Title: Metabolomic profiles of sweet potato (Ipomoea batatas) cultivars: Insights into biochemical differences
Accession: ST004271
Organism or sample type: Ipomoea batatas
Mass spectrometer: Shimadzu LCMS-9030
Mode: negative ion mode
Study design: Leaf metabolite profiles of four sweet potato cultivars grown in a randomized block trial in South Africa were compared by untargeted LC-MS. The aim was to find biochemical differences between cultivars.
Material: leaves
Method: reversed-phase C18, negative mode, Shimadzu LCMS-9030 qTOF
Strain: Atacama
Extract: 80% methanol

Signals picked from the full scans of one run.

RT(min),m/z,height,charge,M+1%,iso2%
6.19,721.2222,2.7e3,-,-,-
6.19,711.2708,1.3e3,-,-,-
6.19,394.2370,1.3e3,-,-,-
6.19,842.2673,1.2e3,1,85,-
6.19,831.2980,9.8e2,-,-,-
6.20,733.2390,2.7e3,-,-,-
6.20,847.3125,2.0e3,-,-,-
6.20,714.8421,1.1e3,-,-,-
6.20,723.3238,2.6e3,-,-,-
6.20,712.2017,2.0e3,-,-,-
6.20,769.2961,1.5e3,-,-,-
6.20,714.4754,1.2e3,-,-,-
6.20,795.3070,1.1e3,-,-,-
6.20,724.7377,1.0e3,-,-,-
6.20,770.2879,1.0e3,-,-,-
6.20,713.5075,1.0e3,-,-,-
6.21,724.2029,2.6e3,-,-,-
6.21,941.5202,2.4e3,1,61,26
6.21,712.1383,2.0e3,-,-,-
6.21,718.1732,2.0e3,2,56,-
6.21,712.2825,1.4e3,-,-,-
6.21,712.0025,1.2e3,-,-,-
6.21,714.0711,1.0e3,-,-,-
6.21,724.4874,2.3e3,2,72,-
6.21,805.3271,1.8e3,1,39,-
6.21,713.1846,1.8e3,-,-,-
6.21,712.0778,1.6e3,3,101,-
6.21,792.3629,1.6e3,-,-,-
6.21,772.2858,1.4e3,-,-,-
6.21,716.5360,1.4e3,3,69,-
6.21,734.2408,1.3e3,1,73,-
6.21,920.8581,1.3e3,-,-,-
6.21,826.3353,1.1e3,-,-,-
6.21,725.1282,9.9e2,3,143,-
6.21,723.6121,2.0e3,-,-,-
6.21,711.9000,1.3e3,-,-,-
6.21,715.7561,1.2e3,-,-,-
6.21,717.8705,1.2e3,-,-,-
6.21,717.7719,1.2e3,-,-,-
6.21,779.3745,1.1e3,-,-,-
6.21,803.2726,1.1e3,-,-,-
6.21,713.0960,1.1e3,-,-,-
6.21,724.7006,1.1e3,-,-,-
6.21,717.5110,1.0e3,-,-,-
6.21,716.8067,9.8e2,-,-,-
6.22,722.9677,4.0e3,2,53,-
6.22,722.5562,3.4e3,2,133,-
6.22,722.8414,2.8e3,-,-,-
6.22,807.3141,2.6e3,-,-,-
6.22,722.9047,2.3e3,-,-,-
6.22,718.0938,2.1e3,2,67,-
6.22,743.3471,1.7e3,-,-,-
6.22,721.0777,1.4e3,-,-,-
6.22,724.7713,1.3e3,-,-,-
6.22,714.8093,1.3e3,-,-,-
6.22,712.0428,1.3e3,-,-,-
6.22,724.4229,1.3e3,1,69,-
6.22,715.1832,1.2e3,2,92,-
6.22,415.0542,1.1e3,-,-,-
6.22,718.9485,9.8e2,-,-,-
6.22,721.8674,3.8e3,-,-,-
6.22,443.1412,3.7e3,1,23,-
6.22,973.5219,3.1e3,1,51,28
6.22,722.6841,3.0e3,-,-,-
6.22,724.2378,2.8e3,-,-,-
6.22,724.3273,2.4e3,-,-,-
6.22,397.0454,2.2e3,-,-,-
6.22,777.2869,2.0e3,-,-,-
6.22,713.2781,1.9e3,1,72,-
6.22,717.7990,1.7e3,-,-,-
6.22,723.5343,1.6e3,2,126,-
6.22,765.3582,1.5e3,-,-,-
6.22,724.8668,1.4e3,3,83,-
6.22,715.6537,1.3e3,-,-,-
6.22,714.0316,1.2e3,-,-,-
6.22,716.0417,1.2e3,-,-,-
6.22,717.6251,1.2e3,-,-,-
6.22,713.9972,1.2e3,-,-,-
6.22,677.1286,1.2e3,-,-,-
6.22,712.9916,1.2e3,-,-,-
6.22,715.6145,1.1e3,2,113,-
6.22,720.9286,1.0e3,-,-,-
6.22,712.9278,1.0e3,-,-,-
6.22,715.0209,1.0e3,-,-,-
6.22,711.9310,9.9e2,-,-,-
6.22,921.3597,9.7e2,-,-,-
6.22,724.4501,2.3e3,2,58,-
6.22,718.1847,1.7e3,-,-,-
6.22,715.4733,1.5e3,-,-,-
6.22,277.1501,1.4e3,-,-,-
6.22,713.0609,1.3e3,2,52,-
6.22,715.7205,1.3e3,-,-,-
6.22,718.6416,1.2e3,-,-,-
6.22,715.9013,1.0e3,-,-,-
6.22,726.6559,1.0e3,1,46,-
6.22,726.4897,9.7e2,-,-,-
6.23,723.7464,3.9e3,-,-,-
6.23,722.7793,3.5e3,2,130,-
6.23,724.2654,3.3e3,-,-,-
6.23,723.6974,2.1e3,3,93,-
6.23,808.3151,1.7e3,-,-,-
6.23,842.3288,1.6e3,-,-,-
6.23,715.0601,1.5e3,2,119,-
6.23,715.1068,1.5e3,3,78,-
6.23,720.3352,1.4e3,-,-,-
6.23,461.1517,1.3e3,-,-,-
6.23,713.0245,1.2e3,-,-,-
6.23,745.3276,9.9e2,-,-,-
6.23,716.3444,3.7e3,-,-,-
6.23,722.8751,3.4e3,1,52,-
6.23,723.2754,3.4e3,-,-,-
6.23,722.8116,3.2e3,-,-,-
6.23,722.5889,2.8e3,-,-,-
6.23,788.3550,2.7e3,-,-,-
6.23,724.5282,2.4e3,2,67,-
6.23,277.2177,2.1e3,-,-,-
6.23,724.1311,1.7e3,-,-,-
6.23,793.2966,1.6e3,-,-,-
6.23,718.8855,1.5e3,-,-,-
6.23,711.9802,1.3e3,-,-,-
6.23,714.7536,1.1e3,-,-,-
6.23,716.5928,1.0e3,-,-,-
6.23,725.6052,1.0e3,-,-,-
6.23,715.8667,1.0e3,-,-,-
6.24,722.7475,3.6e3,-,-,-
6.24,723.8303,2.8e3,1,38,-
6.24,724.2967,2.0e3,2,52,-
6.24,718.4977,1.6e3,-,-,-
6.24,713.1517,1.5e3,-,-,-
6.24,713.7840,1.2e3,-,-,-
6.24,714.1920,1.1e3,-,-,-
6.24,716.0813,1.0e3,3,90,-
6.24,825.3301,3.0e3,-,-,-
6.24,716.1665,1.7e3,-,-,-
6.24,723.5714,1.5e3,3,112,-
6.24,717.4234,1.5e3,-,-,-
6.24,715.9403,1.5e3,2,100,-
6.24,712.1240,1.2e3,-,-,-
6.24,715.4006,1.1e3,-,-,-
6.24,778.2903,1.1e3,-,-,-
6.24,715.7983,2.6e3,-,-,-
6.24,713.1187,1.9e3,-,-,-
6.24,715.4478,1.7e3,-,-,-
6.24,718.3580,1.4e3,-,-,-
6.24,714.9308,1.4e3,-,-,-
6.24,920.3551,1.3e3,-,-,-
6.24,716.7715,1.3e3,-,-,-
6.24,766.2490,1.3e3,-,-,-
6.24,725.3254,9.9e2,-,-,-
6.25,724.0706,1.3e3,-,-,-
6.25,717.4523,1.3e3,2,120,-
6.25,715.1388,1.2e3,-,-,-
6.25,794.3000,1.2e3,-,-,-
6.25,717.9098,1.0e3,-,-,-
6.25,723.2552,3.3e3,-,-,-
6.25,714.1551,1.4e3,-,-,-
6.25,712.9620,1.2e3,-,-,-
6.25,714.4088,1.0e3,-,-,-
6.26,722.4346,3.3e3,-,-,-
6.26,714.2472,2.3e3,-,-,-
6.26,503.2423,1.9e3,1,37,-
6.26,723.1348,3.2e3,-,-,-
6.26,764.2497,1.9e3,1,74,-
6.26,725.5715,1.1e3,-,-,-
6.26,579.4433,3.2e3,-,-,-
6.26,723.3188,2.2e3,-,-,-
6.26,579.1844,1.8e3,-,-,-
6.26,722.8415,1.3e3,-,-,-
6.26,579.7398,1.2e3,-,-,-
6.26,715.2393,1.1e3,-,-,-
6.26,711.2481,1.0e3,-,-,-
6.27,713.4304,1.2e3,-,-,-
6.27,581.1519,1.2e3,-,-,-
6.27,637.2271,2.0e3,-,-,-
6.27,575.6759,1.8e3,-,-,-
6.27,580.9760,1.3e3,-,-,-
6.27,576.7916,1.3e3,-,-,-
6.27,582.0066,1.2e3,-,-,-
6.27,576.1077,1.2e3,-,-,-
6.27,574.6200,1.0e3,3,134,-
6.27,573.8533,1.0e3,-,-,-
6.28,579.8012,2.5e3,-,-,-
6.28,718.1981,1.9e3,-,-,-
6.28,576.7629,1.8e3,-,-,-
6.28,576.1627,1.3e3,-,-,-
6.28,575.1264,1.3e3,-,-,-
6.28,579.8380,3.3e3,1,51,23
6.28,576.6714,1.8e3,-,-,-
6.28,724.4564,1.8e3,-,-,-
6.28,581.0612,1.7e3,3,52,-
6.28,574.5946,1.5e3,-,-,-
6.28,800.2266,2.7e3,-,-,-
6.28,580.4757,2.1e3,1,56,-
6.28,574.8390,1.6e3,-,-,-
6.28,574.8892,1.3e3,2,85,-
6.28,581.9296,1.0e3,-,-,-
6.28,580.9552,1.0e3,-,-,-
6.28,582.0398,9.9e2,-,-,-
6.29,297.1532,3.6e3,-,-,-
6.29,581.5123,1.2e3,-,-,-
6.29,580.3199,9.8e2,-,-,-
6.29,578.7614,3.6e3,-,-,-
6.29,578.5890,2.8e3,-,-,-
6.29,579.4757,2.4e3,-,-,-
6.29,593.8743,1.4e3,-,-,-
6.29,581.5530,1.3e3,-,-,-
6.29,572.8667,1.2e3,-,-,-
6.29,593.8101,1.1e3,-,-,-
6.29,575.9190,1.0e3,3,131,-
6.29,581.4457,9.6e2,1,48,-
6.30,579.8341,2.2e3,-,-,-
6.30,582.1694,2.0e3,1,45,-
6.30,579.4197,1.8e3,-,-,-
6.30,580.5476,1.7e3,-,-,-
6.30,576.1795,1.6e3,-,-,-
6.30,197.8079,1.6e3,-,-,-
6.30,711.4196,1.4e3,-,-,-
6.30,574.1711,1.3e3,-,-,-
6.30,801.2286,1.3e3,-,-,-
6.30,574.8154,1.3e3,-,-,-
6.30,575.6564,1.2e3,-,-,-
6.30,576.1295,1.2e3,-,-,-
6.30,581.1234,1.2e3,-,-,-
6.30,721.8750,1.1e3,-,-,-
6.30,574.2276,1.0e3,-,-,-
6.30,575.4513,1.0e3,-,-,-
6.30,574.2862,9.9e2,-,-,-
6.30,579.9415,3.5e3,-,-,-
6.30,578.5058,3.2e3,-,-,-
6.30,580.0032,2.8e3,2,66,-
6.30,580.1357,2.3e3,-,-,-
6.30,703.2226,2.1e3,1,49,-
6.30,802.2248,1.9e3,1,45,-
6.30,575.7116,1.8e3,-,-,-
6.30,677.1947,1.7e3,-,-,-
6.30,580.5832,1.5e3,-,-,-
6.30,579.9727,3.3e3,-,-,-
6.30,578.6470,3.2e3,-,-,-
6.30,662.2645,2.1e3,-,-,-
6.30,579.5419,2.0e3,-,-,-
6.30,575.0137,1.5e3,-,-,-
6.30,718.1372,1.4e3,1,48,-
6.30,575.4345,1.2e3,-,-,-
6.30,595.0200,1.2e3,-,-,-
6.30,581.5882,1.1e3,-,-,-
6.31,676.1883,1.9e3,-,-,-
6.31,580.1678,1.8e3,-,-,-
6.31,574.6992,1.7e3,-,-,-
6.31,579.5738,1.5e3,-,-,-
6.31,574.7504,1.3e3,-,-,-
6.31,575.5747,1.3e3,-,-,-
6.31,722.1172,1.1e3,-,-,-
6.31,575.8626,1.0e3,-,-,-
6.31,693.1984,1.0e3,-,-,-
6.31,677.1605,9.9e2,-,-,-
6.31,697.3670,3.4e3,1,35,-
6.31,722.2874,1.8e3,-,-,-
6.31,576.7345,1.8e3,-,-,-
6.31,838.2014,1.4e3,-,-,-
6.31,594.8475,1.2e3,-,-,-
6.31,170.8330,1.0e3,-,-,-
6.31,576.2132,9.6e2,-,-,-
6.32,580.0623,2.4e3,-,-,-
6.32,579.3918,2.1e3,-,-,-
6.32,594.1735,2.1e3,-,-,-
6.32,574.5467,1.8e3,-,-,-
6.32,715.2472,1.5e3,-,-,-
6.32,729.2466,1.3e3,-,-,-
6.32,195.8107,1.1e3,-,-,-
6.32,594.1385,1.1e3,-,-,-
6.32,576.7734,1.1e3,-,-,-
6.32,580.3624,2.1e3,-,-,-
6.32,574.5843,1.6e3,-,-,-
6.32,573.0931,1.3e3,-,-,-
6.32,576.4611,1.2e3,-,-,-
6.32,593.9566,9.9e2,-,-,-
6.32,578.5339,4.0e3,-,-,-
6.32,582.2807,2.1e3,-,-,-
6.32,576.4692,1.4e3,-,-,-
6.33,578.7327,3.9e3,-,-,-
6.33,574.6656,1.7e3,-,-,-
6.33,836.2028,1.4e3,-,-,-
6.33,574.3920,1.4e3,-,-,-
6.33,574.7377,1.2e3,-,-,-
6.33,593.7239,1.0e3,-,-,-
6.33,574.7865,1.0e3,-,-,-
6.33,576.0384,9.9e2,-,-,-
6.33,576.8217,1.9e3,-,-,-
6.33,576.8880,1.8e3,-,-,-
6.33,581.0931,1.2e3,3,81,-
6.33,573.5135,1.2e3,-,-,-
6.33,574.9617,1.0e3,-,-,-
6.34,565.2701,2.6e3,-,-,-
6.34,580.9746,2.4e3,-,-,-
6.34,574.8553,1.8e3,-,-,-
6.34,576.9085,1.3e3,-,-,-
6.34,575.3735,1.0e3,-,-,-
6.34,580.0972,2.5e3,3,95,-
6.34,579.7058,1.5e3,-,-,-
6.34,579.3234,1.2e3,3,78,-
6.34,594.9887,1.1e3,-,-,-
6.34,574.6815,1.1e3,-,-,-
6.34,595.0481,1.1e3,-,-,-
6.34,573.6210,1.1e3,-,-,-
6.34,594.3517,1.0e3,-,-,-
6.34,579.9115,3.7e3,-,-,-
6.34,579.3553,3.1e3,-,-,-
6.34,576.9377,2.4e3,-,-,-
6.34,580.3976,1.8e3,2,98,-
6.34,574.6459,1.7e3,-,-,-
6.34,574.3841,1.4e3,-,-,-
6.34,722.1516,1.3e3,-,-,-
6.34,576.8298,1.3e3,-,-,-
6.34,648.2611,1.2e3,-,-,-
6.34,594.9305,1.1e3,1,62,-
6.34,724.8300,1.0e3,-,-,-
6.35,579.8715,3.6e3,-,-,-
6.35,579.5089,2.0e3,-,-,-
6.35,580.1337,1.9e3,-,-,-
6.35,579.7711,1.8e3,-,-,-
6.35,576.2422,1.6e3,-,-,-
6.35,575.0230,1.6e3,3,66,-
6.35,721.2712,1.4e3,-,-,-
6.35,582.6714,1.2e3,-,-,-
6.35,722.0339,1.2e3,-,-,-
6.35,580.8113,1.2e3,-,-,-
6.35,566.2744,1.0e3,-,-,-
6.35,580.0309,2.6e3,-,-,-
6.35,573.2647,1.6e3,-,-,-
6.35,723.7958,1.5e3,-,-,-
6.35,985.5437,1.3e3,1,60,-
6.35,722.7809,1.3e3,-,-,-
6.35,575.6394,1.2e3,-,-,-
6.35,575.2234,1.1e3,3,93,-
6.35,573.0779,1.1e3,-,-,-
6.36,578.8507,3.7e3,-,-,-
6.36,723.0022,2.0e3,1,32,-
6.36,721.9678,1.6e3,-,-,-
6.36,581.9725,1.4e3,-,-,-
6.36,575.0497,1.3e3,-,-,-
6.36,724.4473,1.2e3,-,-,-
6.36,722.7477,1.1e3,-,-,-
6.36,579.8348,2.9e3,-,-,-
6.36,575.1631,2.3e3,-,-,-
6.36,580.9269,2.1e3,-,-,-
6.36,574.7610,1.9e3,-,-,-
6.36,723.3239,1.7e3,-,-,-
6.36,721.2075,1.3e3,-,-,-
6.36,575.3408,1.2e3,-,-,-
6.36,713.4360,1.1e3,-,-,-
6.36,574.5282,1.0e3,-,-,-
6.36,581.8974,9.6e2,-,-,-
6.36,578.6191,3.7e3,-,-,-
6.36,579.8482,3.0e3,-,-,-
6.36,722.0947,1.9e3,-,-,-
6.36,722.8106,1.5e3,3,146,-
6.36,574.2075,1.0e3,2,110,-
6.36,594.8156,1.0e3,-,-,-
6.36,594.8997,9.8e2,-,-,-
6.37,578.5651,2.2e3,-,-,-
6.37,722.1848,1.3e3,-,-,-
6.37,576.5491,9.7e2,-,-,-
6.37,577.6266,3.4e3,-,-,-
6.37,579.1853,2.4e3,-,-,-
6.37,576.1830,1.3e3,2,77,-
6.38,575.5427,1.3e3,-,-,-
6.38,724.2947,1.2e3,-,-,-
6.38,581.0042,2.5e3,-,-,-
6.38,724.2648,9.8e2,-,-,-
6.38,721.7625,1.3e3,-,-,-
6.38,579.6229,1.1e3,-,-,-
6.38,724.3272,1.1e3,-,-,-
6.38,575.6110,1.1e3,-,-,-
6.39,579.8810,3.0e3,-,-,-
6.39,576.9779,1.8e3,-,-,-
6.39,576.8517,1.4e3,-,-,-
6.39,593.8655,1.0e3,-,-,-
6.39,576.4448,9.7e2,-,-,-
6.39,723.8704,9.6e2,-,-,-
6.39,719.2022,1.3e3,-,-,-
6.39,593.1316,1.1e3,-,-,-
6.39,580.8677,1.1e3,-,-,-
6.39,573.5726,1.0e3,-,-,-
6.39,574.8051,9.8e2,-,-,-
6.40,577.7171,3.9e3,-,-,-
6.40,577.5158,1.6e3,-,-,-
6.40,576.6552,1.4e3,-,-,-
6.40,573.2543,1.0e3,-,-,-
6.40,574.5786,1.5e3,3,114,-
6.40,576.8043,1.4e3,-,-,-
6.40,722.2378,1.7e3,-,-,-
6.40,636.2318,1.5e3,-,-,-
6.40,721.8550,1.5e3,-,-,-
6.40,574.5360,1.4e3,-,-,-
6.40,397.0421,1.2e3,-,-,-
6.41,581.0302,1.7e3,-,-,-
6.41,580.9561,1.5e3,-,-,-
6.41,722.2876,9.7e2,-,-,-
6.41,578.4235,2.3e3,-,-,-
6.41,722.1281,1.7e3,-,-,-
